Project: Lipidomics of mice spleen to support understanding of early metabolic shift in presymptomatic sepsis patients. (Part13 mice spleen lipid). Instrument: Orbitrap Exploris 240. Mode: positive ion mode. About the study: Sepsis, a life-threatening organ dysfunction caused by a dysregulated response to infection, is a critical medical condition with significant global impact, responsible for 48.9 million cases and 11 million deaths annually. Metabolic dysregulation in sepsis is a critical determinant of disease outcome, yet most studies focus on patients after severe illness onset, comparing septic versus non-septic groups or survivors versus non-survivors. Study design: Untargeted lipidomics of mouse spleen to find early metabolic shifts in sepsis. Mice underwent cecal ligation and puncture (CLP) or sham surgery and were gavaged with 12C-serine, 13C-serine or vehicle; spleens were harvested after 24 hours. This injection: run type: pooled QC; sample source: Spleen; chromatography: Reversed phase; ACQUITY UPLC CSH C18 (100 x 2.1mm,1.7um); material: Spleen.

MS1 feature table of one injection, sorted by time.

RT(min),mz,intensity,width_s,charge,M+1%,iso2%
13.57,951.291,2.4e6,4,-,-,-
13.57,877.161,1.9e6,3,-,-,-
13.57,1270.240,1.5e6,11,-,-,-
13.58,993.331,3.6e6,3,-,-,-
13.58,241.583,1.7e6,3,-,-,-
13.58,241.833,1.5e6,3,-,-,-
13.60,780.590,3.4e6,5,-,-,-
13.60,361.026,2.3e6,5,-,-,-
13.61,285.010,7.0e6,4,-,-,-
13.61,268.978,6.6e6,6,-,-,-
13.61,1147.111,6.6e6,3,-,-,-
13.61,1147.543,5.9e6,4,-,-,-
13.61,1370.363,5.7e6,4,1,76,84
13.61,1173.341,5.4e6,4,-,-,-
13.61,429.089,5.1e6,5,-,-,-
13.61,356.070,4.6e6,4,-,-,-
13.61,1132.301,4.4e6,3,-,-,-
13.61,371.101,4.2e6,5,-,-,-
13.61,1149.541,4.1e6,3,-,-,-
13.61,1131.306,3.8e6,4,-,-,-
13.61,286.587,3.6e6,3,-,-,-
13.61,445.120,3.4e6,5,-,-,-
13.61,1172.341,3.2e6,3,-,-,-
13.61,287.336,2.8e6,4,-,-,-
13.61,287.086,2.8e6,4,-,-,-
13.61,300.062,2.8e6,4,-,-,-
13.61,287.076,2.8e6,5,-,-,-
13.61,415.037,2.7e6,4,-,-,-
13.61,283.030,1.5e6,5,-,-,-
13.63,1187.355,7.0e6,5,-,-,-
13.63,360.029,3.7e6,5,-,-,-
13.63,286.837,3.4e6,4,-,-,-
13.63,225.043,2.9e6,5,-,-,-
13.63,1160.345,2.7e6,3,-,-,-
13.63,357.067,2.2e6,5,-,-,-
13.63,776.233,2.2e6,6,-,-,-
13.63,287.327,2.0e6,4,-,-,-
13.63,308.025,2.0e6,6,-,-,-
13.63,227.022,1.9e6,5,-,-,-
13.63,341.018,1.3e6,6,-,-,-
13.64,1212.270,1.4e6,10,-,-,-
13.65,1253.283,6.8e6,7,-,-,-
13.65,790.632,3.1e6,3,-,-,-
13.65,890.234,2.2e6,3,-,-,-
13.66,980.333,4.6e6,3,1,74,-
13.66,816.648,3.9e6,5,1,57,-
13.66,817.193,3.9e6,3,-,-,-
13.66,1296.343,3.8e6,9,1,113,-
13.66,818.193,3.5e6,3,-,-,-
13.66,999.290,3.2e6,11,-,-,-
13.66,1161.343,1.8e6,2,-,-,-
13.66,1175.284,1.5e6,4,-,-,-
13.66,1026.359,1.4e6,3,-,-,-
13.67,1162.280,5.6e6,4,1,85,106
13.67,586.541,4.7e6,3,1,39,-
13.67,1118.226,4.1e6,3,1,105,93
13.67,1160.003,3.8e6,2,1,80,-
13.67,1176.287,3.6e6,4,1,112,-
13.67,551.503,3.5e6,3,1,37,-
13.67,1141.205,2.5e6,5,1,52,-
13.67,607.470,2.5e6,3,-,-,-
13.67,983.330,2.0e6,4,1,51,-
13.67,892.216,1.7e6,3,-,-,-
13.67,1024.363,1.5e6,3,-,-,-
13.67,1155.183,1.3e6,3,-,-,-
13.67,1158.181,1.3e6,3,-,-,-
13.67,850.253,1.1e6,12,-,-,-
13.67,1266.342,8.3e5,3,-,-,-
13.67,819.281,8.3e5,3,-,-,-
13.67,554.176,7.6e5,15,-,-,-
13.67,1376.359,7.0e5,3,-,-,-
13.67,389.397,6.3e5,14,-,-,-
13.68,1084.343,2.0e6,3,1,89,100
13.68,1156.184,1.6e6,3,-,-,-
13.68,629.551,9.1e5,2,-,-,-
13.68,1022.379,8.1e5,4,-,-,-
13.68,1226.248,6.0e5,4,-,-,-
13.69,1284.276,3.4e6,18,-,-,-
13.69,1209.283,2.9e6,12,-,-,-
13.69,1224.251,1.3e6,6,-,-,-
13.69,723.531,1.1e6,14,-,-,-
13.69,651.532,1.0e6,3,-,-,-
13.69,1325.306,9.3e5,5,1,97,70
13.69,646.577,8.9e5,3,-,-,-
13.70,1268.253,2.3e6,5,-,-,-
13.70,1414.220,2.1e6,5,1,103,-
13.70,1288.270,2.0e6,28,-,-,-
13.70,1206.296,1.9e6,9,-,-,-
13.70,1267.259,1.8e6,3,-,-,-
13.70,782.606,1.4e6,5,1,50,-
13.70,1428.239,1.3e6,5,1,113,-
13.70,703.214,1.1e6,15,-,-,-
13.70,1266.261,1.1e6,3,-,-,-
13.70,912.274,9.4e5,7,-,-,-
13.70,1323.324,7.5e5,3,-,-,-
13.71,633.485,1.4e6,3,-,-,-
13.72,612.556,3.9e6,4,1,42,-
13.72,617.512,3.1e6,5,1,47,12
13.72,842.663,1.9e6,6,1,69,-
13.73,667.528,5.3e6,3,1,40,11
